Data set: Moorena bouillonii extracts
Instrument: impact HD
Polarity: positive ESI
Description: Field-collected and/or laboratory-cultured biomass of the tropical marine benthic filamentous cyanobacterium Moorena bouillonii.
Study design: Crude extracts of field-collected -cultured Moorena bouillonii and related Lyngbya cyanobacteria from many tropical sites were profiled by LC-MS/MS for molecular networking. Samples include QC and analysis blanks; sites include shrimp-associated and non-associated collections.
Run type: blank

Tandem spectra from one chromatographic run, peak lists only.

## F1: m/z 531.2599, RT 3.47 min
**intense (above 20% of base peak)** 531.2586
**moderate (5-20%)** 319.1039,375.1644,376.1664
**faint (below 5%)** 431.2289,432.2370

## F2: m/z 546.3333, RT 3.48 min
**intense (above 20% of base peak)** 319.0995,375.1646,431.2295
**moderate (5-20%)** 263.0360,320.1022,376.1700,432.2354,487.2957,509.2750
**faint (below 5%)** 377.1682,393.1770,488.2984

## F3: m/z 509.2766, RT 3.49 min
**intense (above 20% of base peak)** 509.2757
**moderate (5-20%)** 453.2106
**faint (below 5%)** 321.1191,454.2123

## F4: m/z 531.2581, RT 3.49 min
**intense (above 20% of base peak)** 531.2606
**moderate (5-20%)** 319.1027,375.1636
**faint (below 5%)** 376.1635,487.2919

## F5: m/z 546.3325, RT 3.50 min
**intense (above 20% of base peak)** 319.0976,375.1647,376.1674,431.2282
**moderate (5-20%)** 263.0337,320.1054,432.2337,487.2946,488.3013,509.2752
**faint (below 5%)** 375.0714,377.1647,393.1765,433.2324

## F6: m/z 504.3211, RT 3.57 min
**intense (above 20% of base peak)** 319.0997,375.1653,431.2290
**moderate (5-20%)** 263.0310,320.1009,376.1667,377.1703,432.2344,453.2099,487.2929
**faint (below 5%)** 119.0590

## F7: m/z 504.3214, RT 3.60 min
**intense (above 20% of base peak)** 263.0349,319.1019,375.1646,376.1710,431.2280
**moderate (5-20%)** 320.1014,377.1751,432.2364,453.2090,487.2980

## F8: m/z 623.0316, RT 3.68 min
**intense (above 20% of base peak)** 477.9855,540.0042,558.0159,623.0315
**moderate (5-20%)** 289.9316,331.9448,351.9505,393.9644,413.9713,415.9670,455.9832,457.9790,475.9905,541.0060
**faint (below 5%)** 269.9243,290.9163,311.9361,353.9477,373.9574

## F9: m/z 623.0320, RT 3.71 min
**intense (above 20% of base peak)** 393.9644,475.9906,477.9861,540.0042,558.0158,623.0317
**moderate (5-20%)** 289.9315,331.9453,351.9515,413.9708,415.9677,455.9830,457.9802,541.0068
**faint (below 5%)** 287.9359,290.9160,291.9272,333.9405,353.9479,373.9563,395.9603,478.9827

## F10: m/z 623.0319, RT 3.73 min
**intense (above 20% of base peak)** 477.9866,540.0044,558.0148,623.0320
**moderate (5-20%)** 289.9330,331.9445,351.9520,393.9648,413.9722,415.9668,455.9834,457.9796,475.9905,541.0065
**faint (below 5%)** 269.9245,291.9276,353.9471,373.9580,478.9854

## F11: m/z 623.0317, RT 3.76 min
**intense (above 20% of base peak)** 393.9647,477.9857,540.0045,558.0151,623.0312
**moderate (5-20%)** 289.9327,331.9445,351.9520,413.9714,415.9663,455.9842,457.9810,475.9904,541.0068
**faint (below 5%)** 269.9240,287.9357,290.9148,291.9276,333.9400,353.9490,373.9574,395.9596,478.9813

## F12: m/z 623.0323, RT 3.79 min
**intense (above 20% of base peak)** 475.9913,477.9856,540.0046,558.0160,623.0323
**moderate (5-20%)** 289.9325,331.9453,351.9531,393.9640,413.9721,415.9670,455.9834,457.9794,541.0074
**faint (below 5%)** 287.9358,290.9162,291.9273,329.9487,353.9465,373.9576,395.9603,478.9838

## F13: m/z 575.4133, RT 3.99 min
**intense (above 20% of base peak)** 575.4126
**faint (below 5%)** 531.2585

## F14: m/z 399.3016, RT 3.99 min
**intense (above 20% of base peak)** 399.3017
**moderate (5-20%)** 133.9460
**faint (below 5%)** 186.9425

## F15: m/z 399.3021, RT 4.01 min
**intense (above 20% of base peak)** 399.3004
**moderate (5-20%)** 115.9356,133.9474
**faint (below 5%)** 267.1498

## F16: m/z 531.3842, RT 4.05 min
**intense (above 20% of base peak)** 531.3841
**moderate (5-20%)** 181.0653,195.0815,285.1608,528.5508,529.2672

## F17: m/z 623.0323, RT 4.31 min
**intense (above 20% of base peak)** 477.9857,540.0048,558.0158,623.0322
**moderate (5-20%)** 289.9317,331.9440,351.9527,393.9645,413.9713,415.9674,455.9830,475.9907,541.0070
**faint (below 5%)** 290.9167,291.9283,333.9409,353.9482,457.9800,478.9843

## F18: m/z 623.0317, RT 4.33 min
**intense (above 20% of base peak)** 393.9648,475.9900,477.9860,540.0042,558.0154,623.0311
**moderate (5-20%)** 289.9320,331.9455,351.9523,413.9718,415.9671,455.9840,457.9798,541.0067
**faint (below 5%)** 125.9662,269.9238,287.9362,291.9287,333.9409,353.9471,373.9581,395.9612,478.9859

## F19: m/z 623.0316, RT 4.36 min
**intense (above 20% of base peak)** 393.9639,477.9857,540.0041,558.0152,623.0315
**moderate (5-20%)** 289.9319,331.9456,351.9518,413.9711,415.9676,455.9834,457.9801,475.9897,541.0077
**faint (below 5%)** 269.9240,291.9285,329.9494,353.9474,395.9600,478.9844

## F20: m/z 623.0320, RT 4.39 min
**intense (above 20% of base peak)** 393.9649,477.9856,540.0045,558.0148,623.0314
**moderate (5-20%)** 289.9321,331.9448,351.9527,413.9711,415.9673,455.9829,475.9904,541.0078
**faint (below 5%)** 125.9660,269.9249,290.9164,353.9487,373.9578,395.9618,457.9791,478.9843

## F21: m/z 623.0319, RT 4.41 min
**intense (above 20% of base peak)** 475.9900,477.9861,540.0045,558.0151,623.0320
**moderate (5-20%)** 289.9318,331.9446,351.9522,393.9651,413.9714,415.9677,455.9838,457.9791,541.0074
**faint (below 5%)** 269.9252,290.9165,291.9289,353.9480,395.9601,478.9858,559.0176

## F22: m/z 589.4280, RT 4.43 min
**intense (above 20% of base peak)** 589.4310
**moderate (5-20%)** 558.0168
**faint (below 5%)** 177.1058,586.0420

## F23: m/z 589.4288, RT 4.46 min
**intense (above 20% of base peak)** 589.4276
**moderate (5-20%)** 558.0145
**faint (below 5%)** 586.0581

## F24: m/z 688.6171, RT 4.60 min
**intense (above 20% of base peak)** 688.6177
**moderate (5-20%)** 169.0485,600.5382,601.5386,618.5417

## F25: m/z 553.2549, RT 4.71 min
**intense (above 20% of base peak)** 553.2546
**moderate (5-20%)** 419.1765,550.6297
**faint (below 5%)** 551.6323

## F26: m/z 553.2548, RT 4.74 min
**intense (above 20% of base peak)** 553.2533
**moderate (5-20%)** 419.1779,492.2400,550.6315,551.6334

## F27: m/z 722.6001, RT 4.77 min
**intense (above 20% of base peak)** 722.6035
**moderate (5-20%)** 104.0341,105.0427,600.5226,720.6908

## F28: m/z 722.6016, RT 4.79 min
**intense (above 20% of base peak)** 722.6031
**moderate (5-20%)** 104.0351,105.0419,600.5218

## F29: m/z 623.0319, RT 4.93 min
**intense (above 20% of base peak)** 475.9908,477.9862,540.0046,558.0144,623.0316
**moderate (5-20%)** 289.9314,331.9443,351.9510,393.9645,413.9719,415.9674,455.9841,457.9792,541.0068
**faint (below 5%)** 269.9238,290.9168,291.9268,329.9487,353.9486,395.9618,559.0178

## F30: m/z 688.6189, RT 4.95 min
**intense (above 20% of base peak)** 688.6193
**faint (below 5%)** 134.0704,168.0378,169.0466,225.1107,600.5290,601.5266,602.5261,620.5377,686.4402,686.6093

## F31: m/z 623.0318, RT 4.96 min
**intense (above 20% of base peak)** 393.9644,475.9909,477.9861,540.0045,558.0161,623.0323
**moderate (5-20%)** 269.9252,289.9309,331.9456,351.9524,353.9491,413.9712,415.9676,455.9836,457.9785,541.0076
**faint (below 5%)** 125.9660,287.9370,290.9172,291.9278,311.9370,329.9498,333.9410,373.9567,395.9609,478.9837,559.0192

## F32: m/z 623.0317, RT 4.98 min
**intense (above 20% of base peak)** 475.9902,477.9851,540.0041,558.0153,623.0316
**moderate (5-20%)** 289.9319,331.9447,351.9517,393.9638,413.9717,415.9673,455.9835,457.9791,541.0063
**faint (below 5%)** 269.9240,290.9170,291.9278,329.9503,353.9485,373.9569

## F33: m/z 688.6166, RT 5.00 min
**intense (above 20% of base peak)** 688.6182
**faint (below 5%)** 168.0357,330.3061,394.3546,406.3112,420.3331,439.7812,600.5165,602.5266,618.5399,686.5970

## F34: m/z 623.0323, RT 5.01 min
**intense (above 20% of base peak)** 475.9905,477.9863,540.0043,558.0156,623.0317
**moderate (5-20%)** 289.9318,331.9454,351.9515,393.9637,413.9714,415.9664,455.9836,457.9784,541.0068
**faint (below 5%)** 287.9360,290.9164,329.9485,395.9588,478.9837

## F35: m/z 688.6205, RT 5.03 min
**intense (above 20% of base peak)** 688.6184
**faint (below 5%)** 163.0559,169.0438,330.3155,600.5295,618.5333,685.6840

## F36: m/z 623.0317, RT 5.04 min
**intense (above 20% of base peak)** 477.9865,540.0044,558.0150,623.0317
**moderate (5-20%)** 289.9315,331.9448,351.9519,393.9637,413.9712,415.9673,455.9833,457.9801,475.9900,541.0068
**faint (below 5%)** 269.9249,353.9485,373.9572,395.9592,478.9845

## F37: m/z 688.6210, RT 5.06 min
**intense (above 20% of base peak)** 688.6174
**faint (below 5%)** 105.0407,169.0466,171.0424,406.3225,422.3486,685.6672,686.5933,686.6497

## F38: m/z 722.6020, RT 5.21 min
**intense (above 20% of base peak)** 722.6017
**moderate (5-20%)** 104.0315,105.0410,259.0986,600.5291
**faint (below 5%)** 602.5262,619.5381,719.6839,720.5259,720.6705,720.7274

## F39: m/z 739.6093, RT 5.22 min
**intense (above 20% of base peak)** 381.2919,382.2925
**moderate (5-20%)** 736.6550
**faint (below 5%)** 382.2505

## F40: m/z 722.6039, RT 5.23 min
**intense (above 20% of base peak)** 722.6000
**moderate (5-20%)** 104.0328,105.0409,600.5300
**faint (below 5%)** 601.5286,719.6761,720.5445,720.6779
